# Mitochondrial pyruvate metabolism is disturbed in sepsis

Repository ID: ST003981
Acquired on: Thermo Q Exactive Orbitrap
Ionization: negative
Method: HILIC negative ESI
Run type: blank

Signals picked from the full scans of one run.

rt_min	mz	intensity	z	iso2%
33.15	411.358	4.2e5	-	-
33.15	407.309	3.6e5	-	-
33.18	85.029	8.5e5	-	-
33.18	409.404	5.6e5	-	-
33.18	147.030	4.2e5	-	-
33.20	364.263	5.2e5	-	-
33.21	379.250	4.4e5	-	-
33.22	616.542	2.4e6	1	-
33.22	655.392	6.0e5	-	-
33.22	516.405	3.2e5	-	-
33.22	921.685	3.2e5	-	-
33.22	590.521	3.0e5	-	-
33.23	567.536	4.7e6	1	-
33.23	729.624	2.8e6	1	13
33.23	481.330	2.5e6	1	-
33.23	629.554	2.1e6	1	9
33.23	697.438	1.3e6	-	-
33.23	673.394	8.1e5	1	47
33.23	319.239	6.9e5	-	-
33.23	343.283	5.9e5	-	-
33.23	807.600	4.8e5	-	-
33.23	70.818	4.7e5	-	-
33.24	316.260	4.1e5	-	-
33.25	329.268	9.3e5	-	-
33.25	589.518	7.4e5	-	-
33.25	508.349	7.2e5	-	-
33.25	1042.834	3.4e5	1	-
33.26	615.539	6.0e6	-	-
33.26	365.266	1.5e6	1	-
33.26	502.414	4.5e5	-	-
33.27	483.327	9.0e5	-	-
33.27	491.359	6.4e5	-	-
33.27	442.389	3.8e5	-	-
33.28	393.266	9.0e5	-	-
33.28	85.029	7.7e5	-	-
33.28	407.309	3.8e5	-	-
33.28	486.391	3.8e5	-	-
33.29	569.543	3.6e5	-	-
33.30	161.045	9.4e6	-	-
33.30	214.081	4.6e5	-	-
33.30	309.290	4.2e5	-	-
33.30	466.437	3.8e5	-	-
33.30	510.416	3.2e5	-	-
33.31	346.284	1.5e6	-	-
33.32	283.271	1.4e6	1	-
33.32	213.074	6.8e5	-	-
33.32	323.294	6.0e5	-	-
33.32	214.079	4.0e5	-	-
33.33	283.251	4.5e5	-	-
33.34	85.029	7.8e5	-	-
33.34	147.030	4.7e5	-	-
33.34	527.462	3.5e5	-	-
33.35	283.273	1.2e6	-	-
33.35	430.372	4.6e5	-	-
33.35	347.278	3.3e5	-	-
33.36	283.257	1.5e6	-	-
33.37	147.030	4.4e5	-	-
33.37	631.347	3.1e5	-	-
33.39	283.276	5.5e5	-	-
33.39	212.081	5.3e5	-	-
33.39	393.293	4.9e5	-	-
33.40	429.369	1.5e6	-	-
33.40	463.389	3.5e5	-	-
33.43	212.070	6.6e5	-	-
33.44	212.070	6.4e5	-	-
33.46	568.506	6.8e5	-	-
33.46	369.347	4.7e5	-	-
33.48	393.292	5.0e5	-	-
33.50	509.432	5.8e5	-	-
33.53	346.284	1.4e6	-	-
33.55	147.030	4.2e5	-	-
33.56	393.293	4.9e5	-	-
33.57	408.395	3.2e5	-	-
33.60	214.070	3.8e6	-	-
33.60	210.059	5.0e5	-	-
33.62	311.294	5.2e5	-	-
33.64	147.030	4.6e5	-	-
33.67	393.292	4.5e5	-	-
33.68	346.285	1.4e6	-	-
33.68	570.522	6.0e5	-	-
33.68	147.030	4.4e5	-	-
33.70	528.474	2.4e6	1	-
33.70	452.385	6.9e5	1	-
33.71	161.045	9.3e6	-	-
33.71	129.019	6.2e5	-	-
33.71	392.363	3.9e5	-	-
33.71	407.309	3.1e5	-	-
33.72	504.429	4.4e5	-	-
33.73	468.453	5.9e5	-	-
33.74	564.475	6.3e5	-	-
33.76	492.405	6.5e5	-	-
33.79	129.019	6.7e5	-	-
33.79	147.030	4.6e5	-	-
33.82	471.380	3.5e5	-	-
33.85	367.356	4.5e5	-	-
33.85	147.030	4.5e5	-	-
33.92	129.019	6.7e5	-	-
33.94	669.626	4.0e5	-	-
33.95	408.347	5.8e5	-	-
33.95	147.030	4.4e5	-	-
33.96	130.944	1.1e7	-	-
33.96	161.046	9.9e6	-	-
33.99	129.019	6.0e5	-	-
34.02	542.454	4.7e5	-	-
34.04	212.080	4.7e5	-	-
34.04	556.470	3.5e5	-	-
34.05	141.017	1.0e7	-	-
34.05	161.046	9.5e6	-	-
34.06	212.070	6.9e5	-	-
34.09	578.491	2.1e6	1	-
34.09	147.030	4.5e5	-	-
34.09	141.056	4.2e5	-	-
34.10	594.485	5.5e5	-	-
34.10	554.446	4.8e5	1	34
34.13	161.046	1.0e7	-	-
34.14	147.030	5.3e5	-	-
34.15	325.309	6.1e5	-	-
34.17	147.030	4.9e5	-	-
34.18	141.019	5.1e5	-	-
34.22	130.944	1.0e7	-	-
34.22	145.014	4.4e5	-	-
34.23	240.124	3.3e5	-	-
34.24	147.030	5.8e5	-	-
34.24	141.056	5.6e5	-	-
34.26	124.007	3.2e5	-	-
34.29	188.093	3.5e5	-	-
34.31	212.070	5.5e5	-	-
34.31	96.960	1.3e6	-	-
34.31	141.056	5.0e5	-	-
34.33	234.975	2.5e6	-	-
34.35	318.227	5.4e5	-	-
34.36	94.981	6.9e5	-	-
34.38	236.971	9.8e5	-	-
34.38	212.070	4.9e5	-	-
34.38	212.070	4.6e5	-	-
34.39	186.973	5.5e5	-	-
34.42	155.002	1.9e6	-	-
34.43	147.030	5.8e5	-	-
34.43	302.232	5.6e5	-	-
34.43	174.113	5.0e5	-	-
34.43	308.146	4.8e5	-	-
34.44	223.019	5.1e6	-	-
34.46	171.027	5.0e5	-	-
34.47	172.958	5.7e5	-	-
34.47	212.080	4.2e5	-	-
34.48	130.944	9.5e6	-	-
34.48	113.022	4.2e6	-	-
34.48	169.012	7.5e5	-	-
34.48	183.027	6.3e5	-	-
34.49	185.043	1.1e6	-	-
34.49	166.994	5.2e5	-	-
34.49	240.121	4.0e5	-	-
34.51	210.999	1.4e6	1	-
34.51	176.984	4.1e5	-	-
34.52	147.030	3.9e5	-	-
34.52	218.986	3.8e5	-	-
34.53	99.006	1.3e6	-	-
34.53	204.970	4.8e5	-	-
34.54	100.934	5.7e6	-	-
34.54	398.981	3.6e5	-	-
34.56	127.001	1.0e7	-	-
34.56	181.009	2.5e6	-	-
34.56	155.033	4.1e5	-	-
34.57	221.001	4.4e5	-	-
34.57	291.043	3.6e5	-	-
34.57	275.009	3.5e5	-	-
34.57	246.980	8.6e5	-	-
34.57	235.017	7.1e5	-	-
34.57	157.012	6.1e5	-	-
34.58	303.004	1.4e6	-	-
34.58	248.996	1.3e6	-	-
34.58	251.051	1.2e6	1	-
34.58	116.972	8.5e5	-	-
34.58	317.019	8.0e5	-	-
34.58	288.988	4.5e5	-	-
34.58	443.013	3.8e5	-	-
34.58	267.045	3.2e5	-	-
34.59	263.011	5.2e6	1	-
34.59	169.048	3.6e6	1	-
34.59	143.991	4.5e5	-	-
34.59	373.045	3.5e5	-	-
34.59	328.983	3.3e5	-	-
34.60	345.013	5.0e6	1	-
34.60	330.998	1.6e6	1	-
34.60	277.027	1.5e6	1	-
34.60	413.002	7.9e5	-	-
34.60	385.006	6.7e5	-	-
34.60	276.991	4.7e5	-	-
34.60	403.020	3.7e5	-	-
34.60	583.022	3.5e5	-	-
34.62	291.006	4.5e6	1	-
34.62	567.028	7.7e5	-	-
34.62	359.029	5.7e5	-	-
34.62	113.993	3.6e5	-	-
34.63	427.018	2.2e6	1	-
34.63	333.053	9.9e5	1	-
34.64	209.004	2.8e6	-	-
34.64	485.024	8.9e5	1	-
34.64	415.056	7.1e5	-	-
34.64	509.022	6.7e5	-	-
